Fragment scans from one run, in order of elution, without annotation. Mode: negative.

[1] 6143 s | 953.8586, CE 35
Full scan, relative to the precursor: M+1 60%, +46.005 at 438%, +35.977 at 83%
937.825 = 999 | 699.555 = 943

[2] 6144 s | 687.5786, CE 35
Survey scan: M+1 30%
669.631 = 30 | 651.373 = 35 | 643.257 = 23 | 641.660 = 999 | 423.383 = 24 | 280.253 = 32

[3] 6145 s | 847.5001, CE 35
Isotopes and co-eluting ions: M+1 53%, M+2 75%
829.565 = 23 | 701.461 = 999 | 683.483 = 73

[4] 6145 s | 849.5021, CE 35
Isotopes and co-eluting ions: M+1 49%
833.267 = 87 | 831.940 = 160 | 831.265 = 181 | 805.218 = 42 | 803.834 = 63 | 803.054 = 79 | 789.590 = 117 | 787.479 = 30 | 785.408 = 49 | 765.129 = 52 | 761.943 = 34 | 731.647 = 30 | 703.531 = 999 | 702.655 = 721 | 701.705 = 140 | 693.706 = 41 | 685.808 = 115 | 684.531 = 91 | 659.290 = 49 | 519.487 = 43 | 289.329 = 90 | 277.316 = 52

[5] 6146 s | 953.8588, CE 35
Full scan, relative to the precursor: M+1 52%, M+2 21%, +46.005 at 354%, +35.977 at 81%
937.841 = 999 | 699.619 = 818

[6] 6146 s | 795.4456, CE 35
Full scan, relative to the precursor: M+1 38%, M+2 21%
777.552 = 61 | 776.698 = 61 | 759.240 = 456 | 750.831 = 22 | 749.458 = 120 | 748.481 = 59 | 735.574 = 31 | 730.953 = 999 | 291.333 = 28

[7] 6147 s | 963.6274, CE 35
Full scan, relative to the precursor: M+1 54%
959.371 = 378 | 957.763 = 906 | 948.614 = 194 | 944.969 = 117 | 942.928 = 999 | 903.223 = 713 | 891.983 = 207 | 859.975 = 170 | 845.676 = 169 | 736.874 = 326 | 711.000 = 227 | 702.445 = 428 | 675.412 = 151 | 633.465 = 201 | 605.375 = 161 | 601.690 = 340 | 596.472 = 550 | 573.744 = 437

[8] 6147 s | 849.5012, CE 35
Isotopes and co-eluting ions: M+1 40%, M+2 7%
833.816 = 43 | 831.514 = 75 | 830.771 = 71 | 829.210 = 31 | 805.674 = 33 | 804.963 = 34 | 803.214 = 132 | 791.261 = 43 | 789.817 = 49 | 785.325 = 80 | 733.910 = 26 | 703.492 = 999 | 702.518 = 587 | 701.652 = 211 | 685.498 = 76 | 683.399 = 39 | 660.774 = 22 | 593.022 = 24 | 508.203 = 23 | 507.586 = 24 | 506.948 = 21 | 289.206 = 51

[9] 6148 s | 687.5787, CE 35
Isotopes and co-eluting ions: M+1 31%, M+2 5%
671.668 = 21 | 669.588 = 44 | 667.061 = 30 | 659.235 = 25 | 651.536 = 22 | 643.026 = 49 | 641.640 = 999 | 280.233 = 32 | 279.190 = 27

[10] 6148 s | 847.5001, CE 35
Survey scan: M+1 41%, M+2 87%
701.477 = 999 | 683.606 = 62

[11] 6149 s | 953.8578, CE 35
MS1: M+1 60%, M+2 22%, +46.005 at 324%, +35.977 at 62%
937.844 = 999 | 917.043 = 20 | 699.626 = 717

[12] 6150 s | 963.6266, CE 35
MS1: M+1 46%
955.462 = 185 | 947.346 = 221 | 944.846 = 275 | 943.127 = 999 | 933.477 = 344 | 919.720 = 373 | 908.790 = 130 | 903.176 = 151 | 834.016 = 331 | 817.297 = 93 | 797.449 = 119 | 683.822 = 41 | 631.120 = 131 | 589.267 = 154 | 581.279 = 155 | 574.795 = 248 | 493.146 = 174 | 405.007 = 164 | 343.346 = 119

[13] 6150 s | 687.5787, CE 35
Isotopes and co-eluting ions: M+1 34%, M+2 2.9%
670.419 = 26 | 669.512 = 23 | 666.997 = 21 | 643.547 = 48 | 641.652 = 999 | 279.260 = 25

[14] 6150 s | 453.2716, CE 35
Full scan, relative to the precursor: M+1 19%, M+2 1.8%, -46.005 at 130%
435.420 = 559 | 434.329 = 30 | 417.316 = 57 | 409.315 = 182 | 407.296 = 999 | 395.353 = 51 | 391.445 = 403 | 381.378 = 32

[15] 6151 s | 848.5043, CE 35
830.615 = 25 | 829.758 = 32 | 702.583 = 999 | 701.684 = 740 | 684.621 = 70 | 683.569 = 57 | 555.517 = 25

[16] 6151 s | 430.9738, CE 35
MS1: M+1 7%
415.339 = 176 | 413.312 = 275 | 412.263 = 999 | 410.255 = 27 | 400.124 = 44 | 397.371 = 53 | 395.273 = 59 | 394.230 = 120 | 386.237 = 22 | 280.961 = 428 | 269.157 = 55 | 230.984 = 54 | 177.005 = 49 | 175.924 = 49 | 168.981 = 213 | 162.878 = 71 | 161.925 = 67 | 160.915 = 65 | 159.956 = 71 | 158.956 = 48 | 144.887 = 28 | 143.855 = 88

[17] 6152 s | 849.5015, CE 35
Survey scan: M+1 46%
832.841 = 196 | 831.527 = 373 | 814.855 = 51 | 804.223 = 647 | 789.852 = 85 | 787.569 = 100 | 786.379 = 144 | 782.461 = 48 | 711.544 = 82 | 704.467 = 999 | 703.402 = 830 | 686.637 = 83 | 685.537 = 68 | 663.380 = 62 | 544.387 = 51 | 526.210 = 54 | 514.079 = 70 | 308.373 = 50 | 307.154 = 129 | 290.124 = 241 | 289.099 = 144 | 278.349 = 121

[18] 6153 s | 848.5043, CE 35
702.549 = 999 | 701.478 = 533 | 684.556 = 66 | 683.341 = 36

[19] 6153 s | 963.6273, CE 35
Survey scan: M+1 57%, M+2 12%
945.204 = 219 | 943.032 = 999 | 927.751 = 152 | 922.953 = 164 | 920.411 = 720 | 905.627 = 255 | 904.132 = 183 | 899.968 = 175 | 873.380 = 404 | 870.622 = 280 | 820.326 = 117 | 759.802 = 704 | 742.071 = 540 | 680.834 = 151 | 678.198 = 189 | 659.849 = 418 | 591.407 = 441 | 331.161 = 136

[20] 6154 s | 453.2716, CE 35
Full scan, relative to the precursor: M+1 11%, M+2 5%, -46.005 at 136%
435.479 = 321 | 434.400 = 44 | 409.452 = 94 | 407.344 = 999 | 395.421 = 47 | 391.466 = 196

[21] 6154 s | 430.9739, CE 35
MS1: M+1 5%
416.205 = 50 | 415.262 = 110 | 413.326 = 138 | 412.283 = 999 | 397.225 = 30 | 395.379 = 77 | 394.447 = 151 | 393.818 = 32 | 384.214 = 21 | 280.992 = 381 | 269.058 = 64 | 231.158 = 59 | 177.951 = 26 | 176.947 = 62 | 175.984 = 61 | 169.021 = 322 | 161.956 = 66 | 160.890 = 51 | 159.902 = 43 | 158.874 = 41 | 144.956 = 49 | 143.963 = 34

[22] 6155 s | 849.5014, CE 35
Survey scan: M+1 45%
832.744 = 136 | 831.827 = 200 | 814.529 = 63 | 813.419 = 51 | 806.630 = 71 | 804.325 = 485 | 803.633 = 85 | 790.926 = 63 | 789.863 = 72 | 788.040 = 121 | 786.178 = 250 | 704.581 = 511 | 703.641 = 999 | 702.284 = 369 | 686.684 = 81 | 647.563 = 49 | 525.252 = 53 | 450.313 = 53 | 290.252 = 300 | 289.152 = 290 | 278.156 = 53 | 277.110 = 296

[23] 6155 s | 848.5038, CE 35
829.620 = 21 | 702.474 = 999 | 701.494 = 431 | 684.528 = 61 | 683.643 = 36

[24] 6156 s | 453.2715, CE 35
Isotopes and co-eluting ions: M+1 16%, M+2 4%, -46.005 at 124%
435.273 = 378 | 417.181 = 25 | 409.433 = 126 | 407.357 = 999 | 393.423 = 54 | 390.988 = 51 | 381.381 = 24 | 379.340 = 22

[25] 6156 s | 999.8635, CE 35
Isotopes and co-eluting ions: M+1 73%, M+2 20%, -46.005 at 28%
995.868 = 101 | 986.608 = 79 | 985.776 = 95 | 984.519 = 66 | 983.362 = 999 | 982.007 = 88 | 971.472 = 98 | 956.451 = 79 | 943.883 = 125 | 939.781 = 182 | 933.331 = 179 | 907.485 = 101 | 902.394 = 108 | 888.109 = 88 | 855.686 = 69 | 840.270 = 96 | 801.360 = 231 | 764.203 = 186 | 723.031 = 133 | 633.912 = 80 | 547.465 = 211 | 493.465 = 190

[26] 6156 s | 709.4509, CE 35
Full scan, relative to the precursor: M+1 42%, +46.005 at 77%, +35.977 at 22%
691.628 = 128 | 690.669 = 236 | 680.536 = 22 | 674.642 = 40 | 673.039 = 28 | 665.480 = 44 | 652.891 = 31 | 650.806 = 39 | 649.669 = 31 | 648.579 = 29 | 646.789 = 42 | 644.961 = 27 | 515.091 = 65 | 452.264 = 25 | 447.286 = 326 | 445.465 = 67 | 429.322 = 212 | 387.383 = 35 | 279.236 = 999 | 277.252 = 56 | 253.127 = 29 | 211.177 = 476

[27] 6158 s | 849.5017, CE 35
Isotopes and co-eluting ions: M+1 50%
834.682 = 106 | 833.735 = 75 | 832.537 = 149 | 831.789 = 302 | 819.913 = 71 | 813.716 = 47 | 804.304 = 832 | 789.678 = 84 | 786.202 = 386 | 705.323 = 94 | 704.498 = 699 | 703.611 = 999 | 702.483 = 192 | 701.562 = 47 | 686.663 = 91 | 666.433 = 56 | 526.369 = 57 | 525.133 = 84 | 507.652 = 56 | 307.294 = 84 | 289.265 = 331 | 277.223 = 185

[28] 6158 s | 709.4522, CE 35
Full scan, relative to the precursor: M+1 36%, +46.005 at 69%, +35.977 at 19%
691.666 = 159 | 690.720 = 204 | 674.673 = 29 | 665.426 = 40 | 664.717 = 21 | 648.766 = 34 | 592.690 = 30 | 515.137 = 85 | 452.332 = 27 | 447.345 = 268 | 445.535 = 54 | 429.295 = 212 | 387.354 = 21 | 279.235 = 999 | 253.093 = 50 | 211.210 = 412

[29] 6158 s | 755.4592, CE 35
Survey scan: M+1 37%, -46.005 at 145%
748.981 = 54 | 737.401 = 129 | 721.563 = 70 | 719.545 = 44 | 718.266 = 74 | 717.488 = 45 | 711.588 = 173 | 710.529 = 61 | 709.205 = 230 | 701.602 = 999 | 699.658 = 48 | 697.593 = 49 | 694.903 = 77 | 672.995 = 60 | 608.707 = 47 | 605.862 = 63 | 583.743 = 50 | 567.659 = 51 | 511.480 = 44 | 431.528 = 43 | 430.828 = 59 | 385.293 = 47

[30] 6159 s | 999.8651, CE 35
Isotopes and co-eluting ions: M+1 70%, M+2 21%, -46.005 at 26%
996.277 = 93 | 985.281 = 274 | 983.558 = 999 | 955.400 = 119 | 941.480 = 203 | 913.406 = 56 | 912.496 = 140 | 841.894 = 65 | 787.642 = 704 | 759.583 = 146 | 748.719 = 46 | 719.347 = 138 | 717.405 = 209 | 647.162 = 169 | 477.770 = 65

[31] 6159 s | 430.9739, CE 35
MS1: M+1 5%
416.228 = 52 | 415.258 = 205 | 413.365 = 244 | 412.257 = 999 | 410.242 = 49 | 397.402 = 61 | 395.270 = 59 | 394.297 = 119 | 386.393 = 72 | 369.425 = 38 | 281.066 = 348 | 269.201 = 56 | 230.989 = 66 | 176.952 = 67 | 175.887 = 49 | 169.023 = 362 | 161.928 = 39 | 160.971 = 111 | 159.999 = 74 | 158.938 = 69 | 145.035 = 53 | 144.124 = 86

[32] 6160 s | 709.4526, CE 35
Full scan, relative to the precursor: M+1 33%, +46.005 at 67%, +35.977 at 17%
691.644 = 106 | 690.574 = 192 | 674.577 = 23 | 664.915 = 60 | 651.254 = 30 | 649.561 = 22 | 537.561 = 21 | 515.113 = 64 | 452.066 = 22 | 447.157 = 280 | 445.474 = 67 | 429.348 = 245 | 387.442 = 33 | 280.190 = 21 | 279.220 = 999 | 253.156 = 49 | 211.196 = 346

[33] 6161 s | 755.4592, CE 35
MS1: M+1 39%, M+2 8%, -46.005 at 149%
737.509 = 116 | 736.805 = 105 | 727.409 = 45 | 719.551 = 60 | 718.502 = 58 | 711.287 = 82 | 710.284 = 35 | 709.209 = 491 | 701.699 = 999 | 695.252 = 88 | 670.472 = 43 | 657.944 = 42 | 644.618 = 55 | 639.048 = 35 | 624.781 = 36 | 549.515 = 85 | 485.517 = 33 | 465.663 = 40 | 439.420 = 33 | 413.507 = 73 | 405.198 = 58 | 386.145 = 38

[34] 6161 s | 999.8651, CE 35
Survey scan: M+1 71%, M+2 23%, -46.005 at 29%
985.765 = 77 | 984.542 = 551 | 983.698 = 999 | 965.622 = 140 | 955.923 = 51 | 941.605 = 183 | 930.129 = 47 | 881.556 = 238 | 856.237 = 83 | 838.049 = 92 | 801.747 = 76 | 788.085 = 170 | 745.503 = 82 | 677.609 = 65 | 619.380 = 132 | 589.472 = 38 | 423.463 = 57 | 297.108 = 37

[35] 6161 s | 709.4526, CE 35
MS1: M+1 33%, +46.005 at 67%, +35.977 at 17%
692.722 = 35 | 691.635 = 193 | 675.657 = 22 | 665.390 = 28 | 651.675 = 25 | 649.502 = 25 | 515.076 = 55 | 473.259 = 35 | 457.198 = 21 | 448.292 = 89 | 447.251 = 267 | 445.382 = 64 | 430.290 = 59 | 429.231 = 192 | 279.266 = 999 | 253.186 = 32 | 212.119 = 40 | 211.131 = 392

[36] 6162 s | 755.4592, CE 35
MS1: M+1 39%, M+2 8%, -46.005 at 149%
738.529 = 148 | 736.348 = 99 | 713.682 = 181 | 712.090 = 173 | 710.377 = 999 | 703.190 = 89 | 702.587 = 498 | 701.528 = 167 | 700.633 = 140 | 693.542 = 159 | 682.970 = 154 | 668.484 = 92 | 665.334 = 115 | 664.117 = 87 | 611.896 = 98 | 597.581 = 85 | 590.206 = 83 | 472.550 = 91 | 464.312 = 130 | 431.275 = 193 | 414.464 = 94 | 413.457 = 160

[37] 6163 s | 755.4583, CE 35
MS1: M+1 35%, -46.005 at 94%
739.673 = 49 | 737.633 = 119 | 736.791 = 107 | 719.448 = 143 | 716.530 = 48 | 711.422 = 51 | 710.715 = 64 | 709.328 = 820 | 708.664 = 99 | 701.665 = 999 | 700.200 = 137 | 695.750 = 55 | 694.739 = 64 | 677.131 = 64 | 671.040 = 49 | 651.419 = 57 | 607.997 = 56 | 521.373 = 47 | 494.781 = 44 | 431.442 = 71 | 369.252 = 50 | 279.329 = 88

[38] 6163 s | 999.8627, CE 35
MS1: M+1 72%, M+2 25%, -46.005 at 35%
999.863 = 586 | 983.083 = 93 | 982.425 = 942 | 981.495 = 999 | 955.990 = 227 | 940.532 = 96 | 937.806 = 62 | 923.293 = 92 | 919.559 = 48 | 911.230 = 60 | 867.450 = 48 | 801.589 = 48 | 770.463 = 95 | 761.629 = 84 | 669.002 = 74 | 565.438 = 38 | 505.255 = 116 | 492.263 = 80

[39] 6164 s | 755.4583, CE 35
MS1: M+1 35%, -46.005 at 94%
738.587 = 106 | 737.383 = 117 | 728.951 = 41 | 711.856 = 185 | 710.273 = 999 | 702.664 = 592 | 701.609 = 139 | 700.465 = 78 | 696.782 = 69 | 688.540 = 64 | 668.687 = 105 | 610.633 = 87 | 588.217 = 41 | 447.306 = 50 | 439.042 = 38 | 431.250 = 71 | 428.490 = 45 | 426.321 = 41 | 424.482 = 37 | 413.405 = 203 | 343.262 = 50 | 279.305 = 103

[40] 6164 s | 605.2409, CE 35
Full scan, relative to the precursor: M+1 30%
587.511 = 21 | 573.162 = 248 | 572.536 = 26 | 563.128 = 75 | 561.325 = 35 | 545.186 = 58 | 529.356 = 999 | 473.165 = 29 | 269.179 = 93

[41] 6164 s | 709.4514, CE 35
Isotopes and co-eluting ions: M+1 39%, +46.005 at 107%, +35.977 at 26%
692.535 = 21 | 691.434 = 111 | 665.873 = 40 | 649.705 = 22 | 515.160 = 85 | 448.254 = 60 | 447.231 = 260 | 445.489 = 70 | 430.328 = 61 | 429.256 = 280 | 280.300 = 223 | 279.217 = 999 | 253.211 = 67 | 211.120 = 343

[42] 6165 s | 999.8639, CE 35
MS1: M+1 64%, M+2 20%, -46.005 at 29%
983.946 = 230 | 982.468 = 999 | 981.582 = 754 | 979.381 = 119 | 956.062 = 49 | 906.656 = 106 | 788.646 = 60 | 745.433 = 75 | 709.375 = 118 | 669.253 = 46 | 575.118 = 32 | 550.077 = 38 | 507.577 = 54 | 367.184 = 50

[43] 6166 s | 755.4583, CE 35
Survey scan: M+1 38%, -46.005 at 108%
738.650 = 51 | 737.727 = 205 | 722.805 = 27 | 712.738 = 60 | 710.373 = 999 | 709.559 = 193 | 705.861 = 38 | 702.657 = 621 | 701.426 = 89 | 700.694 = 35 | 697.760 = 37 | 696.801 = 32 | 694.698 = 41 | 693.409 = 28 | 673.114 = 45 | 609.568 = 80 | 549.725 = 35 | 448.175 = 28 | 437.339 = 38 | 434.845 = 27 | 394.378 = 57 | 380.401 = 35

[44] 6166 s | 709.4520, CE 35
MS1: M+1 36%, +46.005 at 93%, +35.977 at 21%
692.566 = 22 | 691.652 = 76 | 663.995 = 21 | 649.529 = 45 | 647.428 = 22 | 516.148 = 26 | 515.086 = 74 | 448.185 = 78 | 447.294 = 176 | 445.426 = 82 | 430.174 = 37 | 429.218 = 234 | 279.281 = 999 | 277.284 = 27 | 212.248 = 43 | 211.213 = 264

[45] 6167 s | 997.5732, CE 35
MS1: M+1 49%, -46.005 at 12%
980.538 = 857 | 979.686 = 882 | 953.444 = 670 | 886.704 = 443 | 879.496 = 702 | 869.484 = 579 | 854.274 = 604 | 839.749 = 471 | 752.503 = 438 | 734.049 = 999 | 729.503 = 327 | 727.180 = 399 | 654.626 = 256 | 634.262 = 480 | 589.217 = 443 | 570.415 = 184 | 431.503 = 268

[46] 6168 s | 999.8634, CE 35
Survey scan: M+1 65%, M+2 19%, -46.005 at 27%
983.792 = 137 | 982.497 = 671 | 981.531 = 999 | 980.028 = 138 | 967.105 = 98 | 955.613 = 85 | 938.541 = 47 | 913.882 = 35 | 831.900 = 56 | 748.449 = 66 | 728.381 = 76 | 661.562 = 63 | 626.482 = 71 | 559.094 = 58

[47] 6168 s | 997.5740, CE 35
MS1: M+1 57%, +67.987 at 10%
988.801 = 186 | 981.656 = 308 | 980.649 = 999 | 979.559 = 965 | 976.660 = 490 | 964.927 = 112 | 957.099 = 142 | 938.434 = 187 | 936.659 = 339 | 933.189 = 286 | 931.803 = 481 | 928.553 = 345 | 893.345 = 287 | 883.420 = 203 | 842.109 = 126 | 804.928 = 673 | 708.940 = 308 | 445.290 = 247 | 387.086 = 316 | 315.150 = 293

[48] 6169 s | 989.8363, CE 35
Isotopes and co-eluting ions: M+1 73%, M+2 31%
971.980 = 474 | 954.794 = 517 | 953.625 = 326 | 945.495 = 694 | 935.741 = 309 | 929.372 = 204 | 896.145 = 144 | 885.525 = 195 | 833.839 = 449 | 788.489 = 250 | 783.739 = 357 | 695.667 = 188 | 693.307 = 158 | 673.267 = 265 | 629.691 = 418 | 605.388 = 333 | 397.256 = 999 | 288.926 = 335

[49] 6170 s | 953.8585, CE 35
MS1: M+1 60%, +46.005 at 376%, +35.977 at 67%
938.811 = 999 | 700.636 = 540 | 699.687 = 229

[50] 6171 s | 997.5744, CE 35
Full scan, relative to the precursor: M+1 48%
980.431 = 999 | 979.598 = 862 | 977.806 = 160 | 977.013 = 537 | 953.902 = 514 | 937.445 = 146 | 933.353 = 531 | 918.995 = 175 | 913.349 = 914 | 843.035 = 211 | 786.712 = 191 | 770.138 = 185 | 758.218 = 211 | 745.546 = 133 | 707.736 = 290 | 701.801 = 450 | 687.383 = 107 | 563.563 = 113 | 511.687 = 95 | 506.764 = 182

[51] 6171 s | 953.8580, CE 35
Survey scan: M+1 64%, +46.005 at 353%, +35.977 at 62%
938.910 = 999 | 938.203 = 111 | 700.683 = 622 | 699.698 = 279

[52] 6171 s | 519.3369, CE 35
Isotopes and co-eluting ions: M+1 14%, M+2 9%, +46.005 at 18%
504.463 = 180 | 503.413 = 360 | 502.556 = 460 | 501.397 = 999 | 477.391 = 26 | 476.364 = 106 | 475.374 = 401 | 266.068 = 26 | 265.053 = 144

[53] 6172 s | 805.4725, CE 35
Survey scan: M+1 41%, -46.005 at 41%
787.619 = 170 | 786.631 = 117 | 776.903 = 54 | 761.730 = 59 | 760.529 = 75 | 759.295 = 999 | 747.670 = 29 | 745.697 = 62 | 743.935 = 60 | 717.237 = 20 | 713.572 = 38 | 696.526 = 23 | 622.437 = 21 | 289.069 = 26

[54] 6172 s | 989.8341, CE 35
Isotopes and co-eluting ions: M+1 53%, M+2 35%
974.473 = 225 | 971.514 = 190 | 959.138 = 372 | 953.532 = 630 | 946.002 = 772 | 944.883 = 157 | 943.891 = 176 | 931.856 = 190 | 929.831 = 185 | 925.338 = 262 | 901.809 = 168 | 883.916 = 102 | 845.164 = 233 | 803.970 = 310 | 763.238 = 127 | 673.029 = 195 | 655.428 = 102 | 563.489 = 319 | 397.227 = 999

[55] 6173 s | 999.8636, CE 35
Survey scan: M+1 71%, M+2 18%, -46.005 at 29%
984.130 = 95 | 983.235 = 187 | 982.608 = 999 | 958.354 = 95 | 956.877 = 58 | 956.082 = 52 | 948.071 = 64 | 935.385 = 76 | 928.830 = 111 | 900.878 = 70 | 829.990 = 58 | 813.595 = 95 | 800.605 = 377 | 757.789 = 89 | 756.016 = 76 | 748.543 = 82 | 689.607 = 141 | 667.141 = 180 | 658.637 = 72 | 594.050 = 76 | 468.219 = 153

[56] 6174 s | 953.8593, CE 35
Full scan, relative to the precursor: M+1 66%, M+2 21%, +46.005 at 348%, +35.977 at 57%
938.938 = 999 | 937.904 = 34 | 700.625 = 643 | 699.572 = 252

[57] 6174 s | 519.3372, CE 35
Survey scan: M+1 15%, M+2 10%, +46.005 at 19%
504.489 = 175 | 503.371 = 438 | 502.414 = 374 | 501.400 = 999 | 477.399 = 37 | 476.386 = 140 | 475.351 = 349 | 266.164 = 26 | 265.060 = 154

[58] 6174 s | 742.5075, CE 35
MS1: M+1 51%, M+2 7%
724.527 = 122 | 506.343 = 35 | 505.398 = 41 | 412.233 = 999

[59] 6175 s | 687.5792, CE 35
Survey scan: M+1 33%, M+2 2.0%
671.777 = 42 | 670.260 = 27 | 669.136 = 46 | 654.454 = 21 | 645.664 = 21 | 643.923 = 25 | 642.804 = 999 | 642.105 = 406 | 628.888 = 30 | 627.781 = 58 | 604.106 = 29 | 282.327 = 23

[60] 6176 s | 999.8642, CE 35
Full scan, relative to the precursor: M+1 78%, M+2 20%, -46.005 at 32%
985.531 = 154 | 983.471 = 161 | 982.583 = 999 | 981.789 = 142 | 980.814 = 105 | 967.557 = 69 | 964.388 = 159 | 960.811 = 114 | 957.545 = 248 | 956.909 = 190 | 954.426 = 360 | 940.951 = 76 | 927.061 = 95 | 922.498 = 175 | 888.902 = 183 | 743.922 = 187 | 688.271 = 281 | 672.616 = 162 | 630.521 = 281 | 558.455 = 145 | 550.338 = 266 | 461.450 = 203

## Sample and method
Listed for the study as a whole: Petroselinum crispum, blank sample
Acquired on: LTQ-FT (Thermo Fisher Scientific)
Sample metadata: organism: Petroselinum crispum; tissue: shoot; treatment: greenhouse grown, 34S labeled; cultivar: Paramount
Project: LC-MS analysis of parsley
